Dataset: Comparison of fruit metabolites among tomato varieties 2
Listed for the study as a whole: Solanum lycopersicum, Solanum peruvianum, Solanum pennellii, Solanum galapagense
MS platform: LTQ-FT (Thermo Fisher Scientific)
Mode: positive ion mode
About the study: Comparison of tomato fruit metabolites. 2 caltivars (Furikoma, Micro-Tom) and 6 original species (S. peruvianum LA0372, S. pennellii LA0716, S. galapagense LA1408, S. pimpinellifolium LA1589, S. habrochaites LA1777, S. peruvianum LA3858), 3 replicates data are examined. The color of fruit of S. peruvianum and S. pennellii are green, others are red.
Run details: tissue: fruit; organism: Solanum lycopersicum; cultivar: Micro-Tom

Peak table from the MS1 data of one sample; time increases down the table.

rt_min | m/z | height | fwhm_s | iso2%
16.67 | 1139.650 | 1.0e4 | 35 | -
16.73 | 273.170 | 1.1e4 | 10 | -
16.73 | 391.284 | 1.1e4 | 55 | -
16.73 | 252.217 | 1.1e4 | 16 | -
16.76 | 810.397 | 2.6e4 | 47 | -
16.76 | 314.181 | 1.8e4 | 7 | -
16.76 | 342.212 | 1.3e4 | 7 | -
16.76 | 1123.675 | 1.1e4 | 21 | -
16.79 | 142.097 | 4.0e4 | 14 | -
16.79 | 325.092 | 4.0e4 | 25 | -
16.79 | 360.129 | 1.9e4 | 11 | -
16.79 | 812.419 | 8.6e3 | 23 | -
16.79 | 279.159 | 5.7e3 | 13 | -
16.82 | 1119.726 | 1.3e4 | 62 | -
16.82 | 1101.661 | 5.8e3 | 14 | -
16.85 | 207.159 | 1.5e4 | 43 | -
16.85 | 1495.781 | 9.0e3 | 20 | -
16.88 | 539.160 | 2.3e4 | 13 | -
16.88 | 252.217 | 1.0e4 | 28 | -
16.91 | 325.149 | 5.1e4 | 9 | -
16.91 | 613.170 | 1.6e4 | 7 | -
16.91 | 541.281 | 1.2e4 | 34 | -
16.91 | 811.370 | 5.4e3 | 14 | -
16.94 | 319.151 | 5.7e4 | 7 | -
16.94 | 1124.681 | 7.0e3 | 18 | -
16.94 | 325.113 | 4.8e3 | 7 | -
16.97 | 236.059 | 4.2e4 | 7 | -
16.97 | 1140.655 | 1.0e4 | 29 | -
17.00 | 362.145 | 2.5e4 | 7 | -
17.00 | 1118.724 | 1.9e4 | 110 | -
17.00 | 467.119 | 1.6e4 | 9 | -
17.00 | 382.029 | 1.3e4 | 61 | -
17.03 | 236.059 | 5.2e4 | 7 | -
17.03 | 729.224 | 3.1e4 | 7 | -
17.03 | 610.212 | 1.1e4 | 48 | -
17.03 | 540.604 | 4.4e3 | 12 | -
17.06 | 236.184 | 4.1e4 | 30 | -
17.06 | 597.191 | 3.4e4 | 9 | -
17.06 | 249.206 | 3.0e4 | 41 | -
17.06 | 457.112 | 1.4e4 | 7 | -
